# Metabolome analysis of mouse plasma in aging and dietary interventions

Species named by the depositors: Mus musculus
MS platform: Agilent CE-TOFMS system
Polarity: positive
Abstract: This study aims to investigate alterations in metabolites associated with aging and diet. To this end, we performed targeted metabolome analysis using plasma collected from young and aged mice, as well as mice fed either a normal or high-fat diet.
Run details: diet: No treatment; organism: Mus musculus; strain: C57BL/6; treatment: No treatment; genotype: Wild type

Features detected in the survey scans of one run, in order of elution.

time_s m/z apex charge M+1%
2371 398.114 6.0e3 - -
2371 197.079 5.3e3 - -
2371 117.043 4.7e3 - -
2372 159.060 7.8e3 - -
2372 219.036 3.3e3 - -
2372 195.082 2.7e3 - -
2376 425.213 1.3e4 - -
2376 117.047 4.2e3 - -
2376 487.359 3.3e3 - -
2377 295.103 1.1e4 - -
2377 246.067 8.1e3 - -
2377 240.098 5.5e3 - -
2377 336.106 4.1e3 2 31
2377 457.347 2.8e3 - -
2378 67.021 3.1e3 - -
2379 369.302 5.4e3 - -
2379 169.037 3.5e3 - -
2379 325.271 6.2e3 1 25
2379 246.073 5.3e3 - -
2379 249.078 2.6e3 - -
2380 310.238 4.9e3 - -
2380 107.069 4.8e3 - -
2381 355.281 8.1e3 - -
2381 297.246 4.8e3 - -
2383 179.080 3.4e3 - -
2384 66.253 7.6e3 - -
2384 377.330 3.4e3 1 32
2385 66.945 3.3e3 - -
2385 152.130 3.2e3 - -
2386 202.067 5.6e3 - -
2386 87.077 3.2e3 - -
2387 269.058 8.0e3 - -
2387 112.028 7.4e3 - -
2387 253.078 4.3e3 - -
2387 55.036 1.1e4 - -
2387 177.007 6.6e3 - -
2388 105.055 5.2e3 - -
2388 67.002 3.1e3 - -
2389 195.038 7.2e3 - -
2390 87.043 8.2e3 - -
2390 66.521 5.2e3 - -
2390 107.073 3.9e3 - -
2391 177.011 8.9e3 - -
2391 457.353 3.2e3 - -
2391 75.051 1.1e4 - -
2392 68.998 5.7e3 - -
2393 133.041 6.0e3 - -
2393 163.019 3.2e3 - -
2394 122.064 3.9e3 - -
2394 66.841 3.7e3 - -
2395 151.050 9.3e3 - -
2395 66.282 7.2e3 - -
2395 153.007 6.8e3 - -
2395 161.031 4.4e3 - -
2395 84.962 3.4e3 - -
2395 66.498 5.3e3 - -
2395 219.060 3.4e3 - -
2396 354.289 6.2e3 - -
2397 68.017 3.8e3 - -
2397 64.016 3.4e3 - -
2397 134.997 3.2e3 - -
2399 195.031 6.3e3 - -
2399 153.035 5.0e3 - -
2399 162.991 3.6e3 - -
2400 66.253 7.8e3 - -
2400 103.074 7.5e3 - -
2401 83.149 2.7e3 - -
2401 93.020 6.5e3 - -
2402 354.283 9.3e3 - -
2402 68.022 3.9e3 - -
2403 360.244 1.1e4 1 21
2403 97.216 3.3e3 - -
2403 66.757 4.0e3 - -
2404 209.030 3.4e3 - -
2404 209.060 3.3e3 - -
2405 65.902 1.0e4 - -
2407 355.289 6.0e3 - -
2408 67.323 2.7e3 - -
2409 84.961 2.8e3 - -
2410 66.390 6.5e3 - -
2410 151.089 4.3e3 - -
2410 209.036 3.3e3 - -
2410 64.017 3.1e3 - -
2410 161.032 2.7e3 - -
2411 66.446 6.0e3 - -
2411 135.002 5.8e3 - -
2411 165.059 4.3e3 - -
2411 116.996 4.8e3 - -
2413 354.289 5.9e3 - -
2415 67.276 2.8e3 - -
2415 68.019 3.8e3 - -
2416 425.213 6.7e3 - -
2416 66.554 5.3e3 - -
2416 177.007 3.4e3 - -
2416 64.980 2.7e3 - -
2417 117.010 2.8e3 - -
2418 66.333 6.5e3 - -
2419 69.000 5.1e3 - -
2419 177.012 3.4e3 - -
2419 97.212 2.8e3 - -
2420 66.029 8.9e3 - -
2420 151.045 8.5e3 - -
2420 153.030 6.2e3 - -
2420 163.002 3.4e3 - -
2421 66.230 8.5e3 - -
2421 66.343 6.7e3 - -
2421 219.055 4.6e3 - -
2421 75.074 5.6e3 - -
2421 68.999 5.3e3 - -
2421 251.082 2.7e3 - -
2422 68.023 4.1e3 - -
2422 66.973 3.3e3 - -
2423 55.037 1.1e4 - -
2423 107.069 4.0e3 - -
2424 75.052 4.2e3 - -
2425 65.977 9.2e3 - -
2425 66.324 6.8e3 - -
2425 134.997 5.7e3 - -
2425 165.063 4.1e3 - -
2425 135.023 2.9e3 - -
2426 67.021 3.3e3 - -
2427 93.024 6.5e3 - -
2427 165.059 3.9e3 - -
2427 97.216 2.7e3 - -
2428 66.597 4.6e3 - -
2429 135.003 4.5e3 - -
2429 68.021 4.2e3 - -
2429 66.024 9.0e3 - -
2431 107.072 3.8e3 - -
2431 66.005 8.9e3 - -
2432 425.220 7.2e3 - -
2432 75.075 6.3e3 - -
2434 297.239 2.8e3 - -
2435 66.160 1.3e4 - -
2435 75.052 3.7e3 - -
2435 211.042 2.6e3 - -
2436 153.035 3.3e3 - -
2437 311.254 5.1e3 - -
2437 66.653 4.4e3 - -
2438 151.096 3.8e3 - -
2439 65.799 1.2e4 - -
2439 207.025 5.8e3 - -
2439 191.039 5.1e3 - -
2439 174.993 4.8e3 - -
2439 211.037 2.8e3 - -
2440 67.294 2.8e3 - -
2441 66.230 9.2e3 - -
2441 425.213 8.0e3 - -
2441 249.089 4.5e3 - -
2441 107.069 3.8e3 - -
2442 177.059 3.9e3 - -
2442 64.980 2.7e3 - -
2443 114.025 8.4e3 - -
2443 66.334 6.9e3 - -
2443 66.813 3.8e3 - -
2443 177.064 3.0e3 - -
2444 93.087 7.3e3 - -
2444 108.066 6.0e3 - -
2444 131.032 3.5e3 - -
2445 425.220 8.6e3 - -
2445 66.691 4.3e3 - -
2445 63.045 7.7e3 - -
2445 296.066 3.6e3 - -
2445 267.228 3.1e3 - -
2446 237.052 5.3e3 - -
2446 66.634 4.4e3 - -
2447 181.063 1.2e4 - -
2447 203.054 9.4e3 - -
2447 123.066 3.7e3 - -
2447 225.041 3.6e3 - -
2447 293.071 1.0e4 1 24
2447 223.041 5.6e3 - -
2447 219.027 2.7e3 - -
2448 155.030 8.9e3 2 12
2448 425.213 7.8e3 - -
2448 251.040 6.4e3 - -
2448 265.027 5.9e3 - -
2448 235.069 4.7e3 - -
2448 135.007 4.5e3 - -
2448 68.017 3.8e3 - -
2448 192.053 3.7e3 - -
2448 77.062 3.1e3 - -
2448 68.071 2.7e3 - -
2448 201.053 2.7e3 - -
2449 109.051 4.2e3 - -
2449 147.041 3.7e3 - -
2449 128.995 3.0e3 - -
2449 297.245 2.9e3 - -
2451 68.020 4.1e3 - -
2451 107.072 4.0e3 - -
2453 107.069 3.9e3 - -
2453 251.046 4.5e3 - -
2454 249.089 4.6e3 - -
2455 267.234 2.8e3 - -
2455 297.239 2.8e3 - -
2455 87.080 2.7e3 - -
2456 66.343 6.5e3 - -
2456 66.361 6.2e3 - -
2456 66.974 3.3e3 - -
2457 66.253 8.1e3 - -
2458 66.230 8.5e3 - -
2460 153.035 4.2e3 - -
2461 66.597 4.7e3 - -
2461 75.046 3.4e3 - -
2461 64.019 3.3e3 - -
2463 66.206 9.7e3 - -
2463 66.512 5.2e3 - -
2463 64.017 3.6e3 - -
2464 151.090 4.1e3 - -
2465 135.002 6.4e3 - -
2465 84.962 3.4e3 - -
2465 67.238 2.9e3 - -
2465 67.204 3.1e3 - -
2467 116.986 4.3e3 - -
2468 66.446 5.7e3 - -
2469 134.997 4.5e3 - -
2469 107.072 3.8e3 - -
2471 87.084 2.8e3 - -
2471 67.021 3.2e3 - -
2473 425.220 6.2e3 - -
2473 116.996 4.7e3 - -
2475 83.149 2.8e3 - -
2476 97.202 2.6e3 - -
2477 75.075 5.9e3 - -
2477 117.010 2.9e3 - -
2478 66.512 5.1e3 - -
2478 251.074 2.7e3 - -
2479 68.020 4.0e3 - -
2479 425.213 6.5e3 - -
2480 67.238 2.9e3 - -
2481 66.582 4.7e3 - -
2481 75.079 5.6e3 - -
2483 66.230 8.6e3 - -
2484 66.249 7.7e3 - -
2485 66.620 4.7e3 - -
2485 165.063 4.4e3 - -
2485 84.961 3.4e3 - -
2486 65.991 8.9e3 - -
2486 66.822 3.5e3 - -
2486 182.033 2.6e3 - -
2487 66.983 3.2e3 - -
2487 68.017 4.0e3 - -
2489 55.037 1.1e4 - -
2490 65.935 1.0e4 - -
2490 67.025 3.1e3 - -
2491 97.171 9.2e3 - -
2491 425.220 6.7e3 - -
2491 83.149 3.1e3 - -
2492 66.191 1.2e4 - -
2493 66.498 5.2e3 - -
2493 297.239 2.9e3 - -
2493 65.883 1.1e4 - -
2493 151.089 3.9e3 - -
2495 66.029 8.7e3 - -
2497 68.998 5.7e3 - -
2497 135.027 2.7e3 - -
2498 65.996 9.2e3 - -
2498 116.991 7.3e3 - -
2498 93.019 6.9e3 - -
2498 134.997 6.3e3 - -
2498 165.063 4.7e3 - -
2499 153.030 6.2e3 - -
2500 66.804 3.7e3 - -
2502 66.615 4.4e3 - -
2502 151.089 4.0e3 - -
2502 107.072 3.9e3 - -
2503 425.220 6.9e3 - -
2504 64.019 3.9e3 - -
2505 93.023 6.0e3 - -
2507 55.037 1.1e4 - -
2507 66.691 4.4e3 - -
2507 68.020 4.2e3 - -
2508 377.324 3.1e3 - -
2509 135.027 2.7e3 - -
2509 151.095 3.8e3 - -
2510 66.709 4.1e3 - -
2511 65.995 8.7e3 - -
2511 66.917 3.4e3 - -
2513 68.997 5.6e3 - -
2513 67.242 2.8e3 - -
2513 93.024 5.6e3 - -
2514 84.962 3.1e3 - -
2515 153.030 6.5e3 - -
2515 165.063 3.4e3 - -
2515 66.230 8.4e3 - -
2515 457.345 3.2e3 - -
2517 66.212 9.7e3 - -
2517 66.879 3.6e3 - -
2519 457.335 3.3e3 - -
2519 457.291 2.7e3 - -
2520 69.000 4.8e3 - -
2520 66.700 4.2e3 - -
2521 116.996 4.9e3 - -
2521 151.095 3.6e3 - -
2521 297.239 2.8e3 1 26
2521 64.984 2.7e3 - -
2523 66.592 4.7e3 - -
2525 66.248 8.2e3 - -
2525 116.986 5.0e3 - -
2525 83.149 2.7e3 - -
2527 369.301 4.6e3 - -
2527 66.719 4.1e3 - -
2527 67.166 3.4e3 - -
2528 65.818 1.2e4 - -
2529 93.019 6.3e3 - -
2529 151.089 4.3e3 - -
2531 116.997 5.5e3 - -
2531 135.027 2.8e3 - -
2533 66.024 8.8e3 - -
2535 116.986 4.7e3 - -
2535 68.072 2.7e3 - -
2537 66.474 5.5e3 - -
2539 66.446 5.6e3 - -
2539 125.039 2.8e3 - -
2539 68.022 4.0e3 - -
2539 67.238 2.9e3 - -
2540 66.230 7.8e3 - -
2540 182.033 2.8e3 - -
2540 83.149 2.7e3 - -
2542 135.023 3.2e3 - -
2543 377.330 3.3e3 - -
2543 425.220 6.5e3 - -
2543 107.072 4.2e3 - -
2543 97.202 2.8e3 - -
2544 55.037 1.1e4 - -
2545 75.079 6.3e3 - -
2545 97.173 3.8e3 - -
2547 134.997 7.5e3 - -
2547 165.063 4.6e3 - -
2547 135.023 4.1e3 - -
2548 66.841 3.4e3 - -
2549 66.907 3.4e3 - -
2549 66.606 4.6e3 - -
2549 107.069 4.0e3 - -
2550 151.095 3.8e3 - -
2551 68.018 4.0e3 - -
2551 67.025 3.4e3 - -
2554 165.059 3.6e3 - -
2555 66.531 5.2e3 - -
2555 135.027 2.9e3 - -
2555 297.239 2.9e3 - -
2555 66.249 8.1e3 - -
2555 66.629 4.6e3 - -
2557 97.171 3.9e3 - -
2558 66.205 1.0e4 - -
2559 66.888 3.4e3 - -
2560 107.073 3.7e3 - -
2560 64.980 2.8e3 - -
2560 67.257 2.7e3 - -
2561 151.089 4.0e3 - -
2561 66.973 3.1e3 - -
2561 413.324 4.0e3 - -
2561 64.017 3.9e3 - -
2561 67.209 3.0e3 - -
2562 68.023 4.0e3 - -
2563 116.996 6.3e3 - -
2563 162.995 5.1e3 - -
2563 66.582 4.7e3 - -
2565 425.220 6.9e3 - -
2565 83.149 2.7e3 - -
2567 151.095 3.9e3 - -
2567 66.625 4.6e3 - -
2567 297.239 3.0e3 - -
2568 66.427 5.9e3 - -
2569 107.072 3.4e3 - -
2569 93.019 7.5e3 - -
2569 182.033 3.1e3 - -
2571 66.282 7.3e3 - -
2571 66.954 3.2e3 - -
2572 68.019 4.2e3 - -
2572 66.851 3.6e3 - -
2572 67.219 2.9e3 - -
2573 66.309 7.0e3 - -
2574 107.069 4.0e3 - -
2574 125.039 2.8e3 - -
2575 425.213 6.7e3 - -
2576 66.785 4.1e3 - -
2577 107.072 3.8e3 - -
2577 377.330 3.4e3 - -
2578 66.493 5.5e3 - -
2578 116.996 5.4e3 - -
2579 425.220 7.1e3 - -
2579 165.059 4.6e3 1 21
2580 66.992 3.1e3 - -
2581 165.063 4.4e3 - -
2581 66.804 3.8e3 - -
2581 67.021 3.3e3 - -
2581 68.068 2.6e3 - -
2582 182.038 2.8e3 - -
2583 107.069 3.7e3 - -
2584 65.883 1.1e4 - -
2584 66.437 5.7e3 - -
2585 68.072 2.7e3 - -
2585 66.568 4.8e3 - -
2586 66.324 7.1e3 - -
2587 68.998 5.9e3 - -
2588 165.063 4.3e3 - -
2590 457.353 3.0e3 - -
2591 135.023 2.8e3 - -
2592 68.023 4.0e3 - -
